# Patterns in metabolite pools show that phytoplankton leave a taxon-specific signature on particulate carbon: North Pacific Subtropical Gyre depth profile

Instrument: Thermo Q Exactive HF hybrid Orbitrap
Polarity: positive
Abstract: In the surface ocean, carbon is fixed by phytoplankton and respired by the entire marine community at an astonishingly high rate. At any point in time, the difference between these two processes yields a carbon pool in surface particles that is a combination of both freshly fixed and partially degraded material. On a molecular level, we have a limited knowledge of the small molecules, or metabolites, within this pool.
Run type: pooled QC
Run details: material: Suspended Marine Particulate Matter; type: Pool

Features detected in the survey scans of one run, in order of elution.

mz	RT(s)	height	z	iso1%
300.075	65	2.5e4	-	-
212.074	65	2.8e5	-	-
210.059	65	2.5e5	-	-
127.050	65	2.4e5	-	-
199.181	65	1.8e5	-	-
170.027	65	1.6e5	-	-
226.053	65	1.1e5	-	-
216.096	65	1.1e5	-	-
95.086	65	8.6e4	-	-
230.085	65	7.7e4	-	-
248.051	65	6.7e4	-	-
189.124	65	6.6e4	-	-
119.086	65	3.7e4	-	-
120.066	65	3.5e4	-	-
203.077	65	3.4e4	-	-
125.082	65	3.2e4	-	-
221.008	65	3.1e4	-	-
123.081	65	3.1e4	-	-
169.066	65	2.8e4	-	-
241.216	65	2.6e4	-	-
171.124	65	2.2e4	-	-
185.100	65	6.9e4	-	-
266.166	65	6.8e4	-	-
277.126	65	6.5e4	-	-
238.130	66	3.4e4	-	-
181.128	66	3.2e4	-	-
171.085	66	2.3e4	-	-
306.081	66	1.3e5	-	-
165.065	66	9.8e4	-	-
294.182	66	8.3e4	-	-
166.073	66	3.3e4	-	-
143.030	66	3.0e4	-	-
274.176	66	2.5e4	-	-
186.039	66	1.3e5	-	-
253.118	66	4.8e4	-	-
155.013	66	2.1e4	-	-
226.119	67	2.5e4	-	-
178.059	67	2.1e4	-	-
178.109	67	2.5e4	-	-
128.131	67	3.0e5	-	-
127.125	67	6.3e4	-	-
159.560	67	2.7e4	-	-
104.908	67	2.4e4	-	-
169.067	67	2.0e4	-	-
135.048	67	2.0e4	-	-
269.211	67	1.8e4	-	-
203.139	68	1.5e5	-	-
131.049	68	3.7e4	-	-
173.131	68	3.6e4	-	-
107.050	68	3.2e4	-	-
110.522	68	2.3e4	-	-
149.060	68	5.6e4	-	-
210.051	68	4.0e4	-	-
224.128	68	3.5e4	-	-
124.076	68	3.3e4	-	-
206.139	68	3.3e4	-	-
182.081	68	3.2e4	-	-
260.197	68	2.7e4	-	-
243.134	68	2.2e4	-	-
105.004	68	2.2e4	-	-
93.070	68	2.9e4	-	-
201.147	68	2.7e4	-	-
275.110	68	2.7e4	-	-
121.065	68	2.1e4	-	-
122.060	68	1.9e4	-	-
260.161	69	6.0e4	-	-
300.075	69	2.2e4	-	-
304.187	69	2.1e4	-	-
165.091	69	2.0e4	-	-
233.150	69	9.3e4	-	-
162.078	69	7.3e4	-	-
118.123	69	2.1e4	-	-
307.127	69	4.9e4	-	-
180.575	69	3.3e4	-	-
267.134	69	2.2e4	-	-
331.073	69	2.0e4	-	-
92.035	69	1.8e4	-	-
162.008	69	1.8e4	-	-
200.165	70	2.4e4	-	-
100.059	70	1.8e4	-	-
399.347	70	3.0e4	-	-
137.096	70	2.4e4	-	-
254.824	70	2.1e4	-	-
148.080	70	1.7e4	-	-
185.041	71	2.1e4	-	-
171.044	71	1.8e4	-	-
313.176	71	1.0e5	-	-
114.074	71	2.1e4	-	-
117.074	71	1.8e4	-	-
305.121	71	2.9e4	-	-
135.117	71	2.6e4	-	-
233.006	71	2.2e4	-	-
132.113	71	2.0e4	-	-
183.989	71	1.7e4	-	-
124.041	72	2.6e5	-	-
269.113	72	4.1e4	-	-
187.094	72	2.8e4	-	-
193.013	72	2.3e4	-	-
180.052	72	8.3e4	-	-
322.188	72	8.2e4	-	-
198.062	72	7.8e4	-	-
181.060	72	5.2e4	-	-
294.145	72	3.8e4	-	-
181.097	72	2.5e4	-	-
97.029	72	2.3e4	-	-
169.067	72	2.3e4	-	-
133.101	72	2.1e4	-	-
126.972	72	2.0e4	-	-
141.127	72	1.9e4	-	-
141.055	72	1.9e4	-	-
119.061	72	6.6e4	-	-
134.081	72	2.2e4	-	-
165.046	72	2.0e4	-	-
144.066	72	2.0e4	-	-
100.040	73	2.0e5	-	-
275.075	73	5.8e4	-	-
137.046	73	3.0e5	-	-
157.084	73	2.7e5	-	-
259.202	73	8.8e4	-	-
239.103	73	4.0e4	-	-
390.187	73	2.5e4	-	-
290.171	73	2.5e4	-	-
113.097	73	1.9e4	-	-
211.170	73	1.8e4	-	-
269.211	73	1.7e4	-	-
172.009	73	1.7e4	-	-
177.055	73	2.4e4	-	-
135.102	73	2.3e4	-	-
216.096	74	1.0e5	-	-
171.101	74	2.1e4	-	-
173.081	74	1.7e4	-	-
220.051	74	1.7e4	-	-
261.145	74	2.4e5	-	-
283.127	74	2.5e4	-	-
151.112	74	2.4e4	-	-
180.574	74	2.2e4	-	-
296.124	74	2.1e4	-	-
237.222	74	2.0e4	-	-
129.055	74	1.8e4	-	-
109.065	74	2.7e4	-	-
115.039	74	2.0e4	-	-
118.123	74	1.9e4	-	-
150.040	74	1.8e4	-	-
118.069	75	3.9e4	-	-
124.076	75	3.9e4	-	-
359.229	75	3.2e4	-	-
288.203	75	2.6e4	-	-
296.606	75	1.0e5	2	28
262.148	75	2.9e4	-	-
100.059	75	2.1e4	-	-
167.143	75	1.8e4	-	-
201.147	76	3.7e4	-	-
180.574	76	3.1e4	-	-
190.119	76	2.1e4	-	-
115.123	76	1.9e4	-	-
102.055	76	2.2e5	-	-
226.093	76	1.1e5	-	-
203.077	76	1.1e5	-	-
99.553	76	4.9e4	-	-
219.054	76	2.7e4	-	-
158.118	76	2.0e4	-	-
138.092	76	2.0e4	-	-
146.961	76	1.9e4	-	-
107.050	76	1.9e4	-	-
104.090	76	1.9e4	-	-
111.061	76	2.6e5	-	-
185.066	76	1.9e5	1	11
119.050	76	1.7e5	-	-
122.569	76	1.6e5	-	-
201.044	76	8.9e4	-	-
107.542	76	7.8e4	-	-
168.051	76	4.7e4	-	-
279.159	76	4.4e4	-	-
242.070	76	4.2e4	-	-
111.563	76	3.3e4	-	-
111.561	76	3.0e4	-	-
140.056	76	2.8e4	-	-
123.069	76	2.4e4	-	-
232.996	76	2.3e4	-	-
123.100	76	2.1e4	-	-
149.056	76	1.7e4	-	-
139.073	77	7.6e4	-	-
130.557	77	6.2e4	-	-
253.119	77	4.1e4	-	-
216.064	77	2.5e4	-	-
128.055	77	2.2e4	-	-
135.044	77	1.8e4	-	-
171.102	77	1.7e4	-	-
112.060	77	3.6e4	-	-
116.547	77	2.5e4	-	-
268.176	77	6.1e4	-	-
205.107	77	2.6e4	-	-
331.198	77	2.0e4	-	-
445.121	77	1.9e4	-	-
223.118	78	4.7e4	-	-
121.065	78	2.4e4	-	-
141.077	78	1.7e4	-	-
174.149	78	3.7e4	-	-
310.140	78	2.9e4	-	-
287.110	78	2.2e4	-	-
277.105	78	2.2e4	-	-
284.207	78	2.5e5	1	12
143.107	78	5.9e4	-	-
183.100	78	4.2e4	-	-
283.130	78	4.2e4	-	-
256.176	78	3.8e4	-	-
124.034	78	2.7e4	-	-
122.037	79	8.0e4	-	-
101.080	79	1.9e4	-	-
274.176	79	1.9e4	-	-
160.072	79	1.7e4	-	-
275.110	79	1.1e5	-	-
268.104	79	8.1e4	-	-
290.086	79	6.4e4	-	-
155.993	79	2.8e4	-	-
211.170	79	1.8e4	-	-
178.059	79	1.8e4	-	-
231.121	80	4.0e4	-	-
298.186	80	2.5e4	-	-
201.147	80	5.1e4	-	-
201.110	80	3.6e4	-	-
110.084	80	1.7e4	-	-
305.121	80	7.8e4	-	-
223.108	80	2.8e4	-	-
288.203	80	2.5e4	-	-
246.055	80	2.3e4	-	-
328.197	80	2.2e4	-	-
184.986	81	2.4e4	-	-
232.155	81	4.7e4	-	-
167.549	81	2.4e4	-	-
201.135	81	1.8e4	-	-
97.065	82	7.0e4	-	-
269.211	82	2.3e4	-	-
169.067	82	2.0e4	-	-
204.160	82	1.8e4	-	-
252.046	82	1.8e4	-	-
127.051	82	2.4e5	-	-
265.080	82	3.4e4	-	-
159.560	82	2.3e4	-	-
147.053	82	1.7e5	-	-
288.142	82	9.2e4	-	-
311.124	82	7.2e4	-	-
237.124	82	5.6e4	-	-
115.076	82	5.1e4	-	-
178.073	82	3.1e4	-	-
210.061	82	2.6e4	-	-
179.107	82	2.3e4	-	-
113.097	82	1.9e4	-	-
263.050	82	1.9e4	-	-
143.082	83	1.7e5	-	-
136.062	83	1.5e5	-	-
208.134	83	1.2e5	-	-
266.160	83	8.0e4	-	-
97.040	83	4.2e4	-	-
158.129	83	2.2e4	-	-
134.081	83	2.0e4	-	-
204.098	83	1.9e4	-	-
118.098	83	1.9e4	-	-
149.056	83	2.3e4	-	-
279.084	83	2.1e4	-	-
861.070	83	2.1e4	-	-
119.046	83	1.8e4	-	-
316.053	83	1.7e4	-	-
281.840	84	4.0e4	-	-
105.070	84	3.0e4	-	-
231.116	84	2.0e4	-	-
142.054	84	1.8e4	-	-
289.126	84	9.4e4	-	-
111.081	84	3.8e4	-	-
285.145	84	3.0e4	-	-
237.087	84	1.9e4	-	-
244.024	84	1.8e4	-	-
98.080	84	1.7e4	-	-
141.984	84	1.7e4	-	-
180.575	84	3.9e4	-	-
211.062	84	2.8e4	-	-
201.135	84	1.8e4	-	-
157.061	84	1.8e4	-	-
112.018	85	2.2e4	-	-
171.102	85	2.2e4	-	-
147.031	85	1.7e4	-	-
136.062	85	1.5e5	-	-
171.088	85	2.1e4	-	-
131.118	85	2.1e4	-	-
130.008	86	2.2e4	-	-
230.065	86	1.7e4	-	-
107.050	86	1.7e4	-	-
153.102	86	3.5e4	-	-
259.148	86	1.8e4	-	-
129.054	86	1.7e4	-	-
144.138	86	3.5e4	-	-
332.218	86	1.9e4	-	-
345.202	87	4.6e4	-	-
213.284	87	3.1e4	-	-
185.024	87	2.5e4	-	-
98.048	87	2.2e4	-	-
165.983	87	2.0e4	-	-
165.046	87	2.0e4	-	-
214.900	87	2.9e4	-	-
134.064	87	1.9e4	-	-
171.102	87	1.8e4	-	-
246.037	87	5.3e4	-	-
157.086	87	3.6e4	-	-
220.051	87	2.1e4	-	-
208.156	88	1.8e4	-	-
269.248	88	1.8e4	-	-
118.069	88	4.4e4	-	-
230.060	88	2.9e4	-	-
169.067	88	2.2e4	-	-
118.123	88	2.1e4	-	-
172.590	88	2.0e4	-	-
354.089	89	2.4e4	-	-
237.001	89	2.1e4	-	-
204.136	89	1.8e4	-	-
229.155	90	5.0e4	-	-
248.132	90	2.5e4	-	-
302.208	90	1.7e4	-	-
253.119	90	1.1e5	-	-
170.081	90	2.7e4	-	-
139.123	90	2.2e4	-	-
157.061	90	1.9e4	-	-
110.084	90	1.9e4	-	-
160.072	90	1.8e4	-	-
213.983	90	2.6e4	-	-
224.151	90	1.8e4	-	-
198.124	91	2.1e4	-	-
201.110	91	3.9e4	-	-
181.128	91	2.9e4	-	-
237.222	91	2.0e4	-	-
360.213	91	1.8e4	-	-
223.108	92	7.8e4	-	-
283.087	92	2.2e4	-	-
166.087	92	2.0e4	-	-
180.575	93	3.1e4	-	-
196.083	93	2.3e5	-	-
194.068	93	5.8e4	-	-
212.078	93	3.6e4	-	-
141.055	93	1.9e4	-	-
280.129	93	3.6e4	-	-
294.179	94	9.5e4	2	31
157.086	94	2.7e4	-	-
149.082	94	1.8e4	-	-
147.113	94	1.8e4	-	-
171.099	94	5.8e4	-	-
204.098	94	2.1e4	-	-
171.101	94	2.0e4	-	-
117.055	95	7.8e4	-	-
104.090	95	2.1e4	-	-
159.560	95	1.7e4	-	-
231.171	95	1.3e5	1	13
445.121	95	1.8e4	-	-
436.343	95	1.8e4	-	-
179.107	95	2.1e4	-	-
193.013	96	6.8e4	-	-
254.987	96	2.2e4	-	-
108.056	96	2.1e4	-	-
144.066	96	1.8e4	-	-
113.097	96	3.7e4	-	-
111.040	96	2.5e4	-	-
204.136	96	2.4e4	-	-
185.024	96	2.1e4	-	-
136.062	97	1.5e5	-	-
141.055	97	1.8e4	-	-
197.117	97	1.8e4	-	-
244.024	97	1.8e4	-	-
303.105	97	5.7e4	-	-
211.170	97	2.3e4	-	-
133.086	97	2.2e4	-	-
101.097	97	1.9e4	-	-
305.157	98	3.0e5	1	11
194.068	98	2.9e5	-	-
283.175	98	2.6e5	1	12
328.233	98	1.4e5	-	-
300.202	98	1.3e5	-	-
305.100	98	9.9e4	-	-
161.081	98	5.8e4	-	-
310.186	98	5.5e4	-	-
153.049	98	4.0e4	-	-
347.132	98	3.9e4	-	-
344.192	98	3.5e4	-	-
321.116	98	3.1e4	-	-
180.575	98	2.8e4	-	-
300.165	98	2.6e4	-	-
328.197	98	2.6e4	-	-
115.039	98	2.5e4	-	-
311.108	98	2.2e4	-	-
165.046	98	2.0e4	-	-
351.213	98	1.9e4	-	-
116.972	98	1.7e4	-	-
110.084	98	1.7e4	-	-
99.045	98	1.8e5	-	-
356.192	98	2.4e4	-	-
107.050	98	1.9e4	-	-
169.066	98	1.8e4	-	-
237.124	98	1.0e5	-	-
201.073	98	2.2e4	-	-
121.076	98	1.9e4	-	-
294.145	99	4.0e4	-	-
237.075	99	2.2e4	-	-
349.147	99	2.8e4	-	-
